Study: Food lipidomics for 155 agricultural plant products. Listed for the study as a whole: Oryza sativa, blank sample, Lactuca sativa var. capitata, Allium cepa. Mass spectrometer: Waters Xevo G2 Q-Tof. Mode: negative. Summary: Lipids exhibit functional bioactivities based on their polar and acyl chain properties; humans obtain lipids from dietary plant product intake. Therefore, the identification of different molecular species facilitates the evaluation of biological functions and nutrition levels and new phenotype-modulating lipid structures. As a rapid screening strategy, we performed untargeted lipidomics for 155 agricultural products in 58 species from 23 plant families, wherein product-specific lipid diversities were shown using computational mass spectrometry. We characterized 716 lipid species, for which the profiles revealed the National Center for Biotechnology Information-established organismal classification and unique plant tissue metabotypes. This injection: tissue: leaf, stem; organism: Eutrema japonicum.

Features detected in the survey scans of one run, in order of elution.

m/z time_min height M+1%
214.881 13.46 1.9e2 -
143.863 13.46 1.8e2 -
132.867 13.47 5.2e2 -
691.433 13.47 3.1e2 -
166.908 13.47 2.0e2 -
161.885 13.47 1.6e2 -
320.719 13.48 3.5e2 -
144.880 13.48 2.9e2 -
195.810 13.48 2.6e2 -
341.045 13.48 1.7e2 -
144.884 13.48 1.6e2 -
160.844 13.48 1.5e2 -
146.962 13.49 1.6e2 -
134.867 13.50 5.8e2 -
197.808 13.50 2.2e2 -
130.041 13.50 4.5e2 -
187.865 13.50 1.9e2 -
162.841 13.51 3.4e2 -
189.858 13.51 3.2e2 -
137.007 13.51 3.2e2 -
106.040 13.51 1.5e2 -
174.954 13.52 3.9e2 -
322.714 13.52 3.8e2 -
136.863 13.52 2.8e2 -
132.866 13.53 5.7e2 -
219.848 13.53 4.4e2 -
320.718 13.54 2.3e2 -
107.025 13.54 2.0e2 -
134.037 13.54 1.5e2 -
695.460 13.55 2.6e2 -
162.841 13.55 2.7e2 -
187.860 13.56 3.7e2 -
692.450 13.56 1.8e2 -
141.869 13.56 1.7e2 -
221.841 13.56 3.5e2 -
252.995 13.56 2.3e2 -
174.955 13.57 3.7e2 -
168.887 13.57 2.5e2 -
206.969 13.58 4.6e2 -
132.864 13.58 3.2e2 -
276.744 13.58 3.1e2 -
136.861 13.58 2.1e2 -
261.892 13.58 1.5e2 -
669.450 13.58 3.2e2 -
133.041 13.59 1.8e2 -
278.740 13.59 2.4e2 -
180.923 13.60 4.9e2 -
142.883 13.60 2.3e2 -
107.025 13.60 2.0e2 -
187.865 13.60 3.2e2 -
199.803 13.60 2.3e2 -
326.705 13.60 1.5e2 -
210.948 13.61 3.8e2 -
695.470 13.61 1.6e2 -
189.859 13.62 1.9e2 -
197.808 13.62 1.5e2 -
144.879 13.62 3.0e2 -
123.055 13.62 2.2e2 -
125.873 13.63 1.6e2 -
221.843 13.63 2.1e2 -
243.900 13.63 1.8e2 -
322.717 13.64 3.4e2 -
195.813 13.64 2.9e2 -
232.766 13.64 1.7e2 -
692.439 13.64 1.7e2 -
216.880 13.64 1.7e2 -
669.450 13.65 2.8e2 -
320.712 13.65 2.7e2 -
168.882 13.65 1.8e2 -
219.847 13.66 3.4e2 -
195.809 13.66 3.1e2 -
162.843 13.66 2.7e2 -
174.957 13.66 1.9e2 -
142.884 13.66 2.8e2 -
210.950 13.67 4.8e2 -
180.925 13.67 3.3e2 -
148.054 13.67 2.9e2 -
320.716 13.68 4.2e2 -
276.744 13.68 1.9e2 -
187.861 13.68 3.1e2 -
107.025 13.68 1.6e2 -
232.763 13.68 1.5e2 -
221.841 13.69 4.0e2 -
243.902 13.69 2.1e2 -
671.464 13.69 2.1e2 -
109.039 13.69 3.7e2 -
136.861 13.69 3.3e2 -
124.048 13.70 2.0e2 -
146.970 13.70 1.8e2 -
160.836 13.70 1.5e2 -
162.839 13.71 2.9e2 -
691.439 13.71 2.8e2 -
189.861 13.71 2.5e2 -
174.956 13.71 2.4e2 -
234.760 13.71 2.2e2 -
180.920 13.72 6.8e2 -
142.043 13.72 1.6e2 -
197.808 13.72 3.2e2 -
141.869 13.73 2.7e2 -
252.992 13.73 2.1e2 -
146.937 13.73 1.4e2 -
182.923 13.73 4.3e2 -
276.745 13.73 2.5e2 -
123.054 13.73 1.6e2 -
221.844 13.74 2.5e2 -
243.897 13.74 1.9e2 -
195.810 13.75 3.0e2 -
109.039 13.77 4.6e2 -
322.713 13.77 2.9e2 -
168.885 13.77 3.6e2 -
178.978 13.77 2.1e2 -
122.892 13.77 1.5e2 -
180.924 13.78 4.2e2 -
221.840 13.78 2.6e2 -
180.843 13.78 4.8e2 -
210.945 13.78 4.7e2 -
107.024 13.78 2.0e2 -
144.882 13.78 1.9e2 -
180.837 13.79 4.6e2 -
142.882 13.79 2.0e2 -
143.865 13.79 1.4e2 -
134.865 13.80 6.5e2 -
187.860 13.80 2.7e2 -
691.421 13.80 1.6e2 -
692.451 13.80 1.4e2 -
167.877 13.81 1.6e2 -
134.861 13.82 3.2e2 -
189.857 13.82 3.0e2 -
146.963 13.82 1.5e2 -
109.041 13.82 3.4e2 -
206.972 13.82 3.0e2 -
691.435 13.82 1.9e2 -
210.950 13.82 3.8e2 -
320.722 13.82 3.6e2 -
182.919 13.82 3.3e2 -
257.817 13.83 3.3e2 -
203.935 13.83 4.1e2 -
132.868 13.84 5.9e2 -
180.841 13.84 5.5e2 -
320.716 13.84 3.1e2 -
276.734 13.84 4.1e2 -
669.461 13.84 2.3e2 -
322.716 13.85 4.0e2 -
136.861 13.85 2.6e2 -
109.037 13.86 3.8e2 -
221.836 13.86 2.3e2 -
180.921 13.86 2.3e2 -
693.444 13.86 1.4e2 -
168.885 13.87 2.3e2 -
134.036 13.87 2.2e2 -
214.881 13.87 1.7e2 -
199.800 13.87 1.8e2 -
100.932 13.87 1.4e2 -
318.720 13.88 2.4e2 -
210.950 13.88 3.5e2 -
141.866 13.88 2.9e2 -
189.855 13.88 2.3e2 -
119.023 13.89 2.0e2 -
144.882 13.89 2.1e2 -
195.816 13.89 2.1e2 -
130.045 13.89 1.4e2 -
187.864 13.90 4.6e2 -
134.867 13.90 4.6e2 -
174.956 13.90 3.0e2 -
180.837 13.90 6.5e2 -
219.843 13.90 3.0e2 -
162.834 13.90 2.8e2 -
143.862 13.90 2.5e2 -
182.920 13.90 2.4e2 -
106.042 13.90 2.0e2 -
322.709 13.90 2.9e2 -
178.976 13.90 2.2e2 -
197.808 13.91 3.8e2 -
210.945 13.91 3.7e2 -
221.844 13.92 5.2e2 -
134.865 13.92 4.2e2 -
691.428 13.92 2.8e2 -
182.925 13.92 1.7e2 -
320.716 13.92 2.6e2 -
168.887 13.93 2.3e2 -
136.864 13.93 2.2e2 -
219.847 13.93 6.6e2 -
320.725 13.94 3.4e2 -
276.739 13.94 1.9e2 -
180.926 13.95 3.3e2 -
322.715 13.95 3.1e2 -
195.810 13.96 2.2e2 -
180.835 13.96 6.2e2 -
141.866 13.96 4.4e2 -
174.958 13.96 3.4e2 -
189.861 13.97 2.7e2 -
107.027 13.97 1.7e2 -
180.921 13.97 4.7e2 -
109.043 13.99 3.8e2 -
276.743 13.99 2.8e2 -
160.840 13.99 3.9e2 -
261.892 13.99 2.5e2 -
221.844 14.00 5.1e2 -
216.867 14.00 4.5e2 -
182.919 14.00 2.7e2 -
